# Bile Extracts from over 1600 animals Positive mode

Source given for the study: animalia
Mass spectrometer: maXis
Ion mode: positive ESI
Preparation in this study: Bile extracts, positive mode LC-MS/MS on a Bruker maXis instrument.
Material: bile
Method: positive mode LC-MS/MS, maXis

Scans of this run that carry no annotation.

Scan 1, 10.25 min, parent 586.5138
x=586.5128, y=100; x=308.2912, y=5; x=584.5010, y=4; x=282.2693, y=3; x=327.2315, y=3; x=303.2324, y=3; x=301.2177, y=2; x=331.2539, y=2; x=302.2422, y=2; x=328.2302, y=1; x=308.2650, y=1; x=330.2651, y=1; x=305.2440, y=1; x=304.2178, y=1; x=556.4504, y=1; x=444.3864, y=1; x=329.2452, y=1; x=583.4852, y=1

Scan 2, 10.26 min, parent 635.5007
x=632.5242, y=100; x=331.2594, y=80; x=633.5484, y=75; x=635.5016, y=45; x=327.2249, y=41; x=329.2405, y=34; x=262.2545, y=31; x=332.2653, y=30; x=353.2465, y=27; x=355.2605, y=22; x=633.4820, y=18; x=377.2280, y=15; x=347.2586, y=14; x=328.2248, y=14; x=348.2603, y=13; x=267.1228, y=13; x=369.3463, y=12; x=349.2707, y=12

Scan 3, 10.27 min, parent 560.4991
x=560.4937, y=100; x=282.2757, y=41; x=264.2669, y=31; x=558.4888, y=29; x=308.2967, y=21; x=192.0992, y=19; x=512.4387, y=10; x=265.2623, y=9; x=250.2561, y=9; x=252.2621, y=8; x=264.2323, y=7; x=300.2865, y=6; x=557.4690, y=6; x=280.2562, y=6; x=109.1049, y=5; x=283.2833, y=5; x=275.1960, y=5; x=558.5907, y=5

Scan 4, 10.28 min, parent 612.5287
x=612.5310, y=100; x=327.2294, y=9; x=264.2683, y=8; x=353.2428, y=5; x=328.2316, y=5; x=354.2491, y=4; x=330.2727, y=4; x=282.2778, y=4; x=265.2684, y=4; x=308.2885, y=4; x=329.2412, y=3; x=253.2702, y=3; x=610.4902, y=3; x=252.2666, y=3; x=305.2496, y=2; x=325.2110, y=2; x=309.3027, y=2; x=609.4910, y=2

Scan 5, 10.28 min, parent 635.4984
x=353.2445, y=100; x=633.5421, y=82; x=632.5400, y=75; x=331.2619, y=57; x=327.2246, y=45; x=354.2440, y=31; x=635.4973, y=19; x=329.2360, y=17; x=349.2684, y=16; x=332.2550, y=15; x=347.2553, y=14; x=262.2506, y=14; x=369.3480, y=13; x=348.2567, y=11; x=267.1248, y=11; x=250.2548, y=10; x=633.4069, y=10; x=355.2607, y=9

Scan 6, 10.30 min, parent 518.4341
x=518.4341, y=100; x=515.5359, y=8; x=471.4212, y=8; x=516.4686, y=8; x=490.3942, y=4; x=422.3475, y=3; x=515.4156, y=3; x=472.4341, y=3; x=121.1016, y=2; x=515.4511, y=2; x=473.4500, y=2; x=264.2647, y=2; x=443.4412, y=2; x=123.1224, y=2; x=167.0595, y=2; x=292.2967, y=2; x=471.3348, y=2; x=97.0713, y=2

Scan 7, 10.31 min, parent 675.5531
x=391.2794, y=100; x=291.1911, y=38; x=675.5508, y=28; x=392.2838, y=26; x=223.1315, y=13; x=292.1960, y=7; x=393.2852, y=5; x=673.5331, y=4; x=419.3091, y=4; x=331.2581, y=2; x=224.1319, y=2; x=307.2628, y=1; x=251.1585, y=1; x=333.2711, y=1; x=420.3079, y=1; x=673.4748, y=1; x=293.1989, y=1; x=347.2540, y=1

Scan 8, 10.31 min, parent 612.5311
x=612.5289, y=100; x=264.2677, y=11; x=353.2396, y=8; x=610.4838, y=6; x=327.2253, y=5; x=325.2130, y=5; x=354.2509, y=4; x=265.2715, y=4; x=330.2782, y=4; x=308.2936, y=3; x=328.2272, y=3; x=609.4516, y=3; x=327.1943, y=3; x=330.2529, y=3; x=252.2752, y=2; x=331.2557, y=2; x=283.2752, y=2; x=609.4971, y=2

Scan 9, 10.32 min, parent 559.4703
x=559.4712, y=100; x=331.2636, y=46; x=264.2702, y=40; x=303.2208, y=21; x=557.4435, y=15; x=193.0842, y=13; x=540.4136, y=13; x=541.4675, y=13; x=557.4976, y=13; x=233.1941, y=12; x=512.4529, y=12; x=265.2764, y=12; x=515.4765, y=11; x=133.1053, y=11; x=304.2329, y=11; x=332.2596, y=11; x=540.4687, y=10; x=510.4703, y=10

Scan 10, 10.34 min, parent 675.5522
x=391.2799, y=100; x=223.1311, y=59; x=675.5500, y=32; x=291.1915, y=27; x=392.2835, y=25; x=224.1351, y=7; x=292.1945, y=6; x=673.5364, y=3; x=393.2827, y=3; x=419.3084, y=2; x=347.2509, y=1; x=333.2782, y=1; x=209.1127, y=1; x=345.2406, y=1

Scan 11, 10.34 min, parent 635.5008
x=633.5396, y=100; x=353.2426, y=68; x=349.2706, y=34; x=354.2477, y=14; x=632.5276, y=11; x=350.2798, y=7; x=379.2565, y=6; x=350.2566, y=6; x=262.2517, y=4; x=355.2428, y=4; x=331.2573, y=4; x=327.2392, y=4; x=348.2628, y=3; x=264.1917, y=3; x=349.1995, y=3; x=267.1149, y=3; x=329.2345, y=3; x=380.2680, y=3

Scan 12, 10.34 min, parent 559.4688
x=303.2289, y=100; x=559.4668, y=59; x=331.2595, y=49; x=332.2524, y=21; x=264.2648, y=21; x=540.4713, y=20; x=303.1789, y=16; x=279.2290, y=16; x=304.2329, y=12; x=229.1489, y=10; x=192.1009, y=10; x=544.4963, y=10; x=557.4620, y=10; x=304.1900, y=8; x=107.0910, y=8; x=514.4533, y=8; x=276.2322, y=7; x=515.4634, y=7

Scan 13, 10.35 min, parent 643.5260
x=643.5327, y=100; x=360.2714, y=9; x=361.2806, y=9; x=641.5220, y=8; x=264.2695, y=8; x=362.2791, y=7; x=641.5753, y=7; x=641.4919, y=6; x=640.6261, y=6; x=640.5391, y=5; x=274.1100, y=5; x=333.2610, y=5; x=149.1417, y=5; x=626.4699, y=4; x=640.5020, y=4; x=389.2823, y=4; x=639.5011, y=4; x=272.1132, y=4

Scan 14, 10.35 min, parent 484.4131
x=484.4145, y=100; x=452.3806, y=91; x=453.3935, y=36; x=410.3396, y=13; x=398.3325, y=11; x=192.1399, y=11; x=96.1019, y=7; x=434.3914, y=7; x=135.0768, y=6; x=223.1448, y=6; x=135.1094, y=6; x=190.1204, y=6; x=218.1970, y=6; x=453.2896, y=6; x=424.3942, y=6; x=193.1466, y=5; x=200.1397, y=5; x=482.3915, y=5

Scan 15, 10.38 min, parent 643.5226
x=643.5292, y=100; x=360.2908, y=21; x=641.5168, y=14; x=641.5880, y=13; x=362.2809, y=9; x=279.1265, y=8; x=640.4851, y=7; x=363.2890, y=7; x=359.2334, y=7; x=626.5697, y=6; x=218.1800, y=6; x=389.3057, y=6; x=346.2572, y=5; x=280.2702, y=5; x=274.0267, y=5; x=336.2689, y=5; x=364.2663, y=5; x=347.2178, y=5

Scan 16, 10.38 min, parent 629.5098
x=345.2361, y=100; x=629.5103, y=65; x=347.2537, y=52; x=346.2432, y=35; x=627.5348, y=34; x=349.2719, y=33; x=346.2159, y=21; x=373.2762, y=20; x=627.4825, y=17; x=373.2506, y=15; x=318.2366, y=12; x=626.5485, y=11; x=303.2304, y=10; x=612.5391, y=8; x=343.2291, y=8; x=107.0845, y=7; x=626.4633, y=7; x=187.1494, y=6

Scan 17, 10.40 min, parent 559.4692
x=303.2278, y=100; x=304.2251, y=19; x=559.4735, y=17; x=331.2557, y=8; x=305.2358, y=5; x=557.5186, y=4; x=332.2527, y=4; x=217.1929, y=4; x=264.2641, y=3; x=512.4207, y=3; x=557.4638, y=3; x=542.5011, y=3; x=303.1000, y=3; x=514.4714, y=3; x=540.4913, y=3; x=218.1979, y=3; x=304.1316, y=3; x=250.2422, y=3

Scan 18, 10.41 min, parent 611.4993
x=331.2581, y=100; x=611.4976, y=26; x=332.2632, y=20; x=329.2448, y=19; x=303.2295, y=18; x=353.2408, y=7; x=304.2344, y=5; x=325.2165, y=4; x=330.2479, y=4; x=609.4929, y=3; x=329.1960, y=3; x=264.2648, y=3; x=263.2409, y=3; x=327.2261, y=2; x=333.2541, y=2; x=305.2438, y=2; x=245.2252, y=2; x=608.4833, y=1

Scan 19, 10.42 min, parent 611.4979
x=331.2578, y=100; x=329.2421, y=29; x=332.2606, y=21; x=303.2292, y=21; x=611.4997, y=19; x=330.2445, y=8; x=353.2435, y=6; x=304.2311, y=5; x=264.2650, y=3; x=305.2495, y=2; x=331.1637, y=2; x=333.2664, y=2; x=327.2268, y=2; x=609.4913, y=2; x=609.4549, y=2; x=325.2191, y=2; x=608.4571, y=1; x=353.1999, y=1

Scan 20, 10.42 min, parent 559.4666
x=303.2244, y=100; x=304.2315, y=21; x=331.2610, y=19; x=559.4726, y=18; x=195.0976, y=16; x=542.4926, y=11; x=514.4589, y=9; x=557.4941, y=8; x=264.2738, y=7; x=557.4426, y=6; x=543.4980, y=6; x=332.2659, y=6; x=276.2328, y=5; x=556.5148, y=5; x=515.3926, y=4; x=137.0859, y=4; x=510.4572, y=4; x=147.1180, y=4

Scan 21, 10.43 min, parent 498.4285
x=466.4017, y=100; x=498.4282, y=91; x=467.4027, y=33; x=206.1546, y=20; x=398.3411, y=11; x=468.4050, y=8; x=204.1389, y=7; x=353.3181, y=7; x=381.3018, y=7; x=438.4082, y=6; x=410.3344, y=6; x=466.2901, y=5; x=147.1206, y=5; x=448.3860, y=4; x=449.3940, y=4; x=192.1428, y=4; x=399.3413, y=4; x=135.1226, y=3

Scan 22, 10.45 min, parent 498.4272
x=466.4017, y=100; x=498.4274, y=86; x=467.4057, y=35; x=206.1552, y=23; x=398.3386, y=12; x=353.3192, y=8; x=204.1362, y=7; x=468.4102, y=6; x=448.3878, y=6; x=438.4053, y=5; x=410.3374, y=4; x=95.0889, y=4; x=381.3212, y=4; x=399.3370, y=4; x=380.3307, y=4; x=147.1196, y=3; x=192.1358, y=3; x=370.3485, y=3

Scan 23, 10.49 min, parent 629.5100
x=347.2549, y=100; x=629.5028, y=59; x=349.2686, y=46; x=345.2326, y=20; x=627.5267, y=19; x=346.2776, y=15; x=348.2537, y=14; x=346.2408, y=9; x=264.2725, y=9; x=626.5386, y=8; x=263.1218, y=8; x=374.3095, y=8; x=626.5759, y=7; x=264.1295, y=7; x=223.1252, y=6; x=375.2963, y=6; x=363.2681, y=6; x=298.2747, y=5

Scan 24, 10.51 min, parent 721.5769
x=353.2302, y=100; x=721.5718, y=77; x=718.5717, y=41; x=719.5765, y=29; x=369.3532, y=22; x=674.5417, y=20; x=354.2302, y=19; x=132.1054, y=16; x=437.3051, y=14; x=306.2037, y=14; x=718.4899, y=12; x=329.2452, y=11; x=717.5502, y=10; x=675.5573, y=10; x=307.2594, y=10; x=147.1178, y=8; x=149.1340, y=7; x=179.1806, y=7

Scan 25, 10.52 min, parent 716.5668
x=716.5649, y=100; x=406.3262, y=87; x=407.3278, y=24; x=670.5150, y=11; x=714.5709, y=10; x=714.6364, y=10; x=146.1214, y=9; x=369.3503, y=9; x=353.2355, y=7; x=674.5623, y=7; x=434.3517, y=7; x=406.2433, y=7; x=184.0678, y=7; x=408.3193, y=7; x=713.5782, y=6; x=671.5350, y=6; x=221.2156, y=6; x=646.5507, y=5

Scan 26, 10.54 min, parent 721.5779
x=721.5727, y=100; x=353.2250, y=74; x=718.5740, y=68; x=719.5727, y=42; x=369.3581, y=20; x=354.2299, y=18; x=146.1171, y=16; x=369.3393, y=16; x=161.1358, y=12; x=437.2986, y=12; x=700.5649, y=11; x=674.5476, y=11; x=329.2365, y=10; x=243.2107, y=9; x=717.5551, y=9; x=351.2086, y=9; x=370.3438, y=9; x=147.1206, y=8

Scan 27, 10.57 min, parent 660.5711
x=660.5704, y=100; x=376.2938, y=61; x=292.2258, y=42; x=369.3449, y=37; x=161.1380, y=31; x=379.2527, y=30; x=657.5386, y=28; x=658.5530, y=27; x=147.1162, y=18; x=658.5012, y=18; x=95.0921, y=18; x=349.2796, y=14; x=229.1906, y=13; x=375.2908, y=13; x=295.1439, y=12; x=377.2919, y=12; x=165.1706, y=11; x=123.1201, y=10

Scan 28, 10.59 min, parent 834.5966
x=146.9835, y=100; x=184.0749, y=96; x=651.5273, y=65; x=775.5220, y=43; x=834.5970, y=41; x=629.5594, y=31; x=652.5273, y=26; x=776.5106, y=26; x=649.5168, y=21; x=832.5616, y=17; x=832.6662, y=15; x=773.5153, y=12; x=777.5360, y=11; x=653.5508, y=10; x=185.0716, y=9; x=650.5112, y=9; x=164.9970, y=8; x=774.5229, y=7

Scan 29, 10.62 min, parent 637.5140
x=355.2595, y=100; x=331.2630, y=73; x=634.5507, y=58; x=329.2419, y=46; x=637.5185, y=40; x=356.2621, y=34; x=635.5482, y=29; x=357.2719, y=22; x=349.2701, y=16; x=330.2454, y=13; x=332.2589, y=13; x=350.2785, y=11; x=353.2417, y=10; x=634.4394, y=10; x=354.2510, y=9; x=633.5477, y=9; x=267.1194, y=7; x=311.3000, y=7

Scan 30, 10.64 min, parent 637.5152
x=355.2610, y=100; x=331.2575, y=51; x=634.5436, y=37; x=329.2373, y=33; x=356.2610, y=33; x=637.5126, y=21; x=357.2801, y=17; x=349.2745, y=14; x=635.5395, y=13; x=350.2746, y=11; x=355.2027, y=11; x=332.2668, y=9; x=268.1408, y=9; x=353.2546, y=7; x=351.2367, y=7; x=283.2626, y=7; x=329.1972, y=7; x=635.4370, y=5

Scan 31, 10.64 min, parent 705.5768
x=705.5781, y=100; x=423.3203, y=45; x=421.3075, y=29; x=184.0748, y=26; x=703.5602, y=21; x=424.3211, y=11; x=422.3068, y=10; x=702.5753, y=6; x=399.3217, y=4; x=369.3476, y=3; x=703.4545, y=3; x=425.3253, y=3; x=185.0794, y=3; x=701.5598, y=2; x=421.2169, y=2; x=420.3202, y=2; x=674.5645, y=2; x=419.3140, y=2

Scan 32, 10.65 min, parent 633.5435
x=633.5364, y=100; x=631.5208, y=40; x=349.2720, y=32; x=355.2603, y=29; x=347.2535, y=22; x=346.2726, y=17; x=331.2550, y=13; x=631.4565, y=10; x=329.2436, y=8; x=630.5551, y=7; x=350.2734, y=6; x=630.5112, y=6; x=353.2518, y=6; x=379.2499, y=5; x=327.2212, y=5; x=263.1335, y=5; x=351.2270, y=5; x=348.2493, y=4

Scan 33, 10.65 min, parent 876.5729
x=808.5859, y=100; x=146.9840, y=66; x=749.5168, y=53; x=625.5169, y=50; x=809.5829, y=37; x=626.5174, y=23; x=750.5156, y=23; x=810.5883, y=21; x=603.5356, y=17; x=625.4351, y=12; x=627.5184, y=8; x=604.5315, y=8; x=808.4344, y=7; x=749.4129, y=7; x=873.7395, y=7; x=874.7114, y=6; x=465.2384, y=6; x=164.9911, y=5

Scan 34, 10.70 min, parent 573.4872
x=317.2449, y=100; x=573.4933, y=61; x=264.2690, y=57; x=331.2664, y=35; x=318.2477, y=30; x=570.4828, y=21; x=303.2274, y=18; x=95.0926, y=14; x=540.4669, y=13; x=331.2324, y=13; x=571.5247, y=12; x=252.2686, y=12; x=208.1329, y=11; x=264.2123, y=11; x=207.1040, y=10; x=416.3911, y=9; x=570.5963, y=9; x=146.0330, y=8

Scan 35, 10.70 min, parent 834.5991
x=146.9834, y=100; x=651.5305, y=72; x=184.0765, y=70; x=834.6024, y=49; x=775.5242, y=37; x=652.5376, y=34; x=629.5481, y=21; x=649.5185, y=21; x=776.5421, y=13; x=832.5808, y=13; x=832.7096, y=11; x=650.5194, y=11; x=164.9954, y=10; x=774.5040, y=9; x=773.5104, y=8; x=491.2630, y=8; x=630.5460, y=7; x=653.5364, y=7

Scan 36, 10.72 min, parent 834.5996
x=146.9833, y=100; x=184.0752, y=91; x=651.5283, y=59; x=834.5986, y=50; x=775.5166, y=37; x=652.5351, y=27; x=649.5156, y=26; x=629.5474, y=23; x=832.6790, y=18; x=832.5953, y=15; x=650.5202, y=14; x=773.5148, y=13; x=776.5195, y=13; x=653.5479, y=12; x=630.5437, y=12; x=777.5195, y=10; x=185.0749, y=10; x=164.9957, y=9

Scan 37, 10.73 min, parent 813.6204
x=184.0740, y=100; x=146.9827, y=21; x=626.5146, y=10; x=185.0753, y=7; x=809.5858, y=6; x=810.5954, y=6; x=751.5182, y=6; x=750.5107, y=5; x=604.5338, y=5; x=627.5260, y=5; x=811.6042, y=3; x=813.6155, y=2; x=605.5483, y=2; x=147.9851, y=2; x=752.5235, y=2; x=628.5282, y=2; x=625.5198, y=2; x=148.9897, y=2

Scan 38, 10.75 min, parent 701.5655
x=421.3035, y=100; x=184.0750, y=41; x=419.3090, y=39; x=701.5640, y=36; x=251.1607, y=25; x=423.3215, y=24; x=422.3160, y=21; x=699.5374, y=14; x=420.3176, y=11; x=631.5309, y=7; x=632.5292, y=7; x=399.3184, y=7; x=421.2078, y=6; x=319.2177, y=6; x=291.1844, y=5; x=417.2796, y=5; x=369.3491, y=5; x=399.2588, y=5

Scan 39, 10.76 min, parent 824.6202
x=184.0748, y=100; x=806.6098, y=57; x=146.9833, y=37; x=824.6188, y=35; x=807.6006, y=32; x=645.4797, y=27; x=520.4062, y=21; x=185.0791, y=20; x=808.5998, y=16; x=807.5115, y=14; x=821.6631, y=13; x=769.4739, y=12; x=822.6271, y=12; x=822.6636, y=10; x=264.1156, y=10; x=626.5328, y=10; x=643.5459, y=9; x=767.5258, y=9

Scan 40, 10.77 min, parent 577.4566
x=209.1150, y=100; x=577.4561, y=25; x=210.1191, y=11; x=264.2655, y=10; x=574.5058, y=3; x=252.2661, y=3; x=282.2771, y=2; x=147.1199, y=2; x=575.5094, y=2; x=211.0975, y=2; x=265.2816, y=2; x=575.4541, y=2; x=121.1044, y=1; x=211.1201, y=1; x=575.4080, y=1; x=149.1211, y=1; x=109.1060, y=1; x=222.1106, y=1

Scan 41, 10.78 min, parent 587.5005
x=587.5035, y=100; x=329.2484, y=38; x=305.2480, y=20; x=303.2353, y=14; x=585.4595, y=11; x=330.2453, y=10; x=585.4877, y=9; x=331.2506, y=9; x=219.0979, y=8; x=302.2433, y=7; x=540.4855, y=6; x=369.3469, y=5; x=306.2520, y=5; x=307.1992, y=5; x=332.2634, y=4; x=135.0980, y=4; x=159.1089, y=4; x=220.0878, y=4

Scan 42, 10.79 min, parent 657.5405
x=375.2828, y=100; x=376.2879, y=30; x=403.3047, y=17; x=347.2545, y=15; x=374.2995, y=13; x=655.5790, y=10; x=377.2344, y=10; x=404.3026, y=9; x=654.5603, y=9; x=376.2500, y=9; x=292.2288, y=8; x=293.1297, y=7; x=369.3531, y=7; x=654.4962, y=7; x=587.5095, y=7; x=349.2656, y=6; x=121.1004, y=6; x=588.4899, y=6

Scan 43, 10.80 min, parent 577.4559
x=209.1147, y=100; x=577.4546, y=24; x=264.2675, y=11; x=210.1172, y=11; x=574.5187, y=5; x=575.5055, y=4; x=575.5422, y=3; x=265.2717, y=3; x=161.1398, y=2; x=215.1787, y=2; x=575.4339, y=2; x=264.1993, y=2; x=574.4238, y=2; x=370.3555, y=2; x=318.2554, y=1; x=147.1237, y=1; x=229.1958, y=1; x=252.2715, y=1

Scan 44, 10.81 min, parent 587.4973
x=587.4998, y=100; x=329.2378, y=17; x=305.2457, y=13; x=585.4734, y=9; x=333.2748, y=7; x=330.2413, y=7; x=584.5017, y=7; x=302.2443, y=5; x=305.2101, y=5; x=303.2284, y=5; x=331.2495, y=5; x=303.1948, y=5; x=584.6108, y=4; x=161.1379, y=4; x=219.1005, y=4; x=306.2460, y=4; x=369.3528, y=3; x=213.0794, y=3

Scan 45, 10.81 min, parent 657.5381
x=375.2827, y=100; x=657.5367, y=70; x=376.2939, y=43; x=292.2085, y=22; x=655.5402, y=18; x=403.2924, y=16; x=293.1397, y=14; x=147.1153, y=12; x=374.3012, y=12; x=347.2566, y=11; x=369.3538, y=11; x=587.4938, y=11; x=375.2227, y=10; x=654.5582, y=9; x=404.2825, y=9; x=109.0982, y=9; x=404.3150, y=9; x=349.2606, y=9

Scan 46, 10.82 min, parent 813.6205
x=184.0730, y=100; x=146.9821, y=20; x=626.5172, y=11; x=809.5884, y=8; x=750.5142, y=8; x=185.0775, y=7; x=627.5236, y=7; x=751.5210, y=6; x=810.5925, y=6; x=604.5329, y=6; x=813.6287, y=5; x=811.5922, y=4; x=605.5364, y=4; x=625.5088, y=3; x=628.5168, y=2; x=752.5213, y=2; x=147.9875, y=2; x=603.5361, y=2

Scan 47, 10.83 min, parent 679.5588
x=679.5604, y=100; x=423.3218, y=67; x=677.5494, y=26; x=424.3190, y=21; x=676.5565, y=11; x=329.2420, y=10; x=421.3106, y=8; x=677.4753, y=7; x=394.3127, y=7; x=661.5808, y=6; x=307.1525, y=5; x=400.3194, y=4; x=309.1680, y=4; x=424.2689, y=4; x=391.2692, y=4; x=369.3544, y=4; x=243.2107, y=4; x=676.4728, y=4

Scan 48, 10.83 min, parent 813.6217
x=184.0737, y=100; x=146.9833, y=20; x=626.5170, y=10; x=809.5833, y=7; x=185.0759, y=6; x=810.5883, y=6; x=627.5239, y=6; x=750.5078, y=5; x=751.5176, y=5; x=813.6229, y=4; x=604.5359, y=4; x=811.5927, y=3; x=625.5150, y=3; x=605.5391, y=3; x=164.9951, y=2; x=186.0732, y=2; x=147.9866, y=1; x=752.5237, y=1

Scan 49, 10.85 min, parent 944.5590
x=808.5834, y=100; x=809.5848, y=59; x=625.5169, y=55; x=146.9812, y=48; x=749.5087, y=43; x=750.5173, y=19; x=626.5170, y=17; x=603.5361, y=15; x=941.7258, y=13; x=810.5917, y=13; x=942.7097, y=9; x=809.4821, y=9; x=941.6649, y=8; x=604.5196, y=7; x=940.7515, y=7; x=941.7938, y=7; x=941.6116, y=7; x=942.6054, y=6

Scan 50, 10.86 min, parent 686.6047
x=686.6046, y=100; x=616.5640, y=22; x=683.5530, y=13; x=684.5522, y=12; x=617.5649, y=9; x=403.2955, y=9; x=617.5305, y=8; x=683.4852, y=7; x=383.3217, y=6; x=348.2823, y=5; x=684.5049, y=4; x=404.3160, y=4; x=317.2151, y=4; x=684.4666, y=4; x=619.5376, y=4; x=349.2649, y=4; x=618.5641, y=4; x=401.2932, y=3

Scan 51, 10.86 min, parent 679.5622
x=679.5624, y=100; x=423.3204, y=60; x=677.5407, y=35; x=424.3214, y=24; x=676.5374, y=19; x=403.3013, y=16; x=394.3135, y=15; x=395.2888, y=11; x=421.3066, y=11; x=307.1533, y=9; x=293.1977, y=9; x=405.2987, y=8; x=308.1514, y=7; x=677.4261, y=7; x=309.1591, y=7; x=392.2933, y=7; x=422.2706, y=6; x=369.3461, y=5

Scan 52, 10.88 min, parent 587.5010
x=587.5043, y=100; x=331.2578, y=14; x=329.2414, y=9; x=305.2487, y=6; x=221.1259, y=4; x=540.4443, y=4; x=585.4957, y=4; x=332.2471, y=4; x=540.4817, y=3; x=584.5063, y=3; x=333.2466, y=3; x=403.3827, y=3; x=585.4235, y=3; x=135.1122, y=3; x=277.2056, y=2; x=133.1008, y=2; x=542.4882, y=2; x=302.2363, y=2

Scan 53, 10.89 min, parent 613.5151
x=613.5158, y=100; x=331.2642, y=22; x=329.2413, y=20; x=327.2191, y=11; x=330.2452, y=8; x=355.2578, y=8; x=611.4991, y=7; x=332.2656, y=5; x=333.2712, y=4; x=356.2534, y=4; x=147.1133, y=3; x=610.5046, y=3; x=305.2563, y=3; x=331.1990, y=3; x=328.2377, y=2; x=176.1277, y=2; x=611.4381, y=2; x=611.5816, y=2

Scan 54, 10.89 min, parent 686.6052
x=686.6043, y=100; x=683.5444, y=32; x=684.5425, y=26; x=619.5272, y=26; x=616.5698, y=10; x=617.5748, y=10; x=620.5226, y=9; x=348.2849, y=8; x=401.2981, y=7; x=406.3095, y=7; x=402.3137, y=6; x=405.3005, y=6; x=403.2996, y=6; x=684.4387, y=5; x=684.6627, y=4; x=321.1673, y=4; x=404.2782, y=4; x=402.3544, y=4

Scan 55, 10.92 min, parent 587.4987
x=587.4957, y=100; x=331.2575, y=13; x=329.2460, y=4; x=332.2623, y=4; x=585.5195, y=4; x=331.2001, y=4; x=540.4781, y=4; x=584.5066, y=4; x=282.2808, y=4; x=305.2331, y=3; x=310.3044, y=3; x=558.4495, y=3; x=530.4210, y=2; x=276.2427, y=2; x=332.2992, y=2; x=304.2565, y=2; x=303.2249, y=2; x=165.1367, y=2

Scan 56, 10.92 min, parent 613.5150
x=613.5151, y=100; x=331.2560, y=26; x=329.2452, y=11; x=330.2517, y=6; x=611.5118, y=5; x=332.2546, y=4; x=355.2630, y=4; x=305.2501, y=3; x=327.2273, y=3; x=328.2121, y=2; x=330.2259, y=2; x=306.2455, y=2; x=355.2127, y=2; x=333.2585, y=2; x=202.0883, y=1; x=610.5126, y=1; x=327.1950, y=1; x=163.1571, y=1

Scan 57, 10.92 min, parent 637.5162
x=264.2704, y=100; x=353.2426, y=90; x=252.2697, y=45; x=355.2570, y=42; x=354.2475, y=31; x=265.2780, y=20; x=269.1352, y=18; x=282.2764, y=15; x=356.2532, y=15; x=250.2536, y=13; x=635.5355, y=13; x=635.5011, y=11; x=634.5621, y=10; x=354.2032, y=10; x=282.2421, y=9; x=265.2117, y=8; x=109.1024, y=8; x=283.2639, y=8

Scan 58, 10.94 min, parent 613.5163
x=613.5147, y=100; x=331.2604, y=80; x=332.2634, y=13; x=329.2435, y=11; x=305.2369, y=4; x=330.2520, y=4; x=333.2678, y=4; x=327.2337, y=3; x=611.4941, y=3; x=611.4569, y=2; x=310.3165, y=2; x=610.5941, y=2; x=610.5024, y=2; x=147.1212, y=1; x=610.3109, y=1; x=263.2328, y=1; x=97.1051, y=1; x=610.3895, y=1

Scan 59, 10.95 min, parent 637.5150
x=264.2679, y=100; x=353.2438, y=82; x=252.2698, y=32; x=265.2709, y=21; x=355.2552, y=17; x=282.2697, y=16; x=354.2458, y=12; x=225.1122, y=9; x=634.5505, y=8; x=250.2568, y=8; x=269.1277, y=8; x=253.2704, y=7; x=635.5407, y=7; x=224.0963, y=6; x=283.2766, y=5; x=159.1093, y=4; x=169.1139, y=4; x=267.1345, y=4

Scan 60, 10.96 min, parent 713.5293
x=645.5445, y=100; x=646.5478, y=37; x=647.5558, y=10; x=710.6245, y=8; x=406.3268, y=7; x=349.2018, y=6; x=711.5577, y=6; x=710.5891, y=6; x=671.5372, y=6; x=431.3582, y=6; x=435.3238, y=5; x=711.4756, y=5; x=710.5250, y=4; x=327.2194, y=4; x=184.0700, y=4; x=647.4669, y=4; x=711.6342, y=3; x=406.2733, y=3

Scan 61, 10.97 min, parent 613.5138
x=331.2576, y=100; x=613.5142, y=43; x=332.2632, y=23; x=305.2438, y=8; x=329.2447, y=3; x=333.2633, y=2; x=306.2472, y=2

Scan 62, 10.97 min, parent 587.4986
x=331.2591, y=100; x=587.5021, y=30; x=332.2617, y=21; x=333.2678, y=4; x=279.2281, y=3; x=540.4752, y=2; x=585.4999, y=1; x=245.2272, y=1; x=332.1831, y=1; x=303.2362, y=1; x=310.3128, y=1

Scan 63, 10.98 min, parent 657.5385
x=657.5391, y=100; x=375.2825, y=51; x=373.2697, y=46; x=331.2595, y=43; x=369.3459, y=43; x=292.2249, y=30; x=587.4995, y=19; x=332.2571, y=13; x=401.2927, y=12; x=349.2758, y=12; x=654.5438, y=11; x=588.5228, y=11; x=376.2878, y=10; x=189.1690, y=9; x=374.2403, y=9; x=279.2317, y=9; x=319.2371, y=9; x=287.2672, y=8

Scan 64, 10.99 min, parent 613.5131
x=331.2578, y=100; x=332.2618, y=22; x=613.5126, y=16; x=305.2418, y=7; x=333.2656, y=3; x=306.2478, y=1

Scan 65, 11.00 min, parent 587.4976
x=331.2578, y=100; x=332.2596, y=25; x=587.4965, y=17; x=333.2662, y=3; x=279.2291, y=3; x=245.2294, y=1; x=331.1529, y=1; x=303.2215, y=1

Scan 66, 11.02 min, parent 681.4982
x=331.2548, y=100; x=332.2627, y=27; x=402.3372, y=18; x=613.5145, y=16; x=679.5485, y=9; x=118.0892, y=8; x=403.3284, y=6; x=401.2961, y=6; x=614.5192, y=6; x=405.3084, y=6; x=678.5718, y=5; x=165.1224, y=5; x=423.3388, y=5; x=615.5231, y=5; x=179.1784, y=4; x=161.1191, y=4; x=400.3137, y=4; x=428.3268, y=4

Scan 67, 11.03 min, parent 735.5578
x=735.5529, y=100; x=733.5749, y=25; x=717.5628, y=24; x=718.5612, y=15; x=338.2766, y=14; x=351.2669, y=11; x=325.2144, y=10; x=352.3072, y=10; x=435.2863, y=9; x=323.2654, y=9; x=453.3126, y=8; x=700.5439, y=7; x=732.5613, y=7; x=149.1346, y=7; x=718.4828, y=7; x=449.4135, y=6; x=323.2136, y=6; x=134.0633, y=6

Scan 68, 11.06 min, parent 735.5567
x=735.5577, y=100; x=717.5439, y=49; x=718.5410, y=25; x=435.2662, y=13; x=733.5911, y=13; x=369.3576, y=10; x=351.2901, y=10; x=184.0766, y=10; x=733.5337, y=10; x=325.2025, y=9; x=325.2222, y=9; x=435.2028, y=8; x=323.2777, y=8; x=733.4639, y=8; x=700.5258, y=8; x=732.5699, y=8; x=365.2286, y=7; x=309.2540, y=7

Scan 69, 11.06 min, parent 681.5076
x=331.2591, y=100; x=332.2561, y=33; x=402.3330, y=31; x=613.5070, y=13; x=305.2350, y=10; x=614.5065, y=7; x=678.5661, y=7; x=401.3201, y=7; x=161.1351, y=7; x=679.5176, y=6; x=401.2945, y=6; x=402.2654, y=6; x=147.1232, y=6; x=401.2596, y=6; x=224.1175, y=5; x=245.2237, y=5; x=397.2748, y=5; x=203.1840, y=5

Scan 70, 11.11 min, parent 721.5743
x=353.2280, y=100; x=721.5735, y=77; x=719.5652, y=39; x=354.2341, y=17; x=369.3453, y=13; x=132.1016, y=13; x=718.5867, y=13; x=331.2671, y=9; x=263.2398, y=8; x=656.6188, y=8; x=331.2368, y=8; x=351.2173, y=7; x=718.5206, y=7; x=175.1469, y=6; x=331.2148, y=6; x=674.5423, y=5; x=334.2254, y=5; x=352.2588, y=5

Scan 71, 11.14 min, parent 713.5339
x=645.5417, y=100; x=646.5455, y=31; x=431.3693, y=15; x=646.4933, y=14; x=711.6011, y=12; x=645.4658, y=10; x=713.5356, y=10; x=710.5535, y=9; x=369.3366, y=8; x=647.5515, y=8; x=675.5402, y=8; x=406.3323, y=7; x=348.2748, y=7; x=346.1843, y=7; x=431.3228, y=7; x=339.2830, y=7; x=407.2765, y=7; x=430.3701, y=7

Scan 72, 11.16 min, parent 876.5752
x=808.5868, y=100; x=146.9839, y=92; x=625.5198, y=63; x=749.5082, y=61; x=809.5887, y=55; x=626.5178, y=24; x=750.5108, y=23; x=603.5403, y=21; x=810.5906, y=16; x=164.9946, y=13; x=603.4634, y=11; x=809.5092, y=10; x=597.4423, y=7; x=604.5231, y=7; x=874.7700, y=6; x=873.6408, y=6; x=751.4826, y=6; x=605.5403, y=5

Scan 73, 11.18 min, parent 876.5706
x=808.5854, y=100; x=749.5077, y=75; x=146.9838, y=74; x=625.5115, y=47; x=809.5806, y=46; x=626.5167, y=22; x=750.5065, y=21; x=603.5394, y=17; x=810.5990, y=12; x=604.5369, y=11; x=751.5103, y=8; x=597.4525, y=7; x=749.3860, y=6; x=164.9944, y=5; x=874.7180, y=5; x=627.5272, y=5; x=598.4467, y=4; x=465.2345, y=4

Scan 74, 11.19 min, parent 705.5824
x=184.0735, y=100; x=705.5780, y=43; x=703.5616, y=29; x=185.0797, y=13; x=421.3006, y=12; x=702.5594, y=11; x=703.5098, y=10; x=391.2946, y=9; x=133.0025, y=8; x=422.2975, y=8; x=336.2586, y=7; x=321.2423, y=7; x=674.5557, y=7; x=702.5154, y=7; x=420.3295, y=6; x=449.3459, y=6; x=447.3762, y=6; x=369.3512, y=6
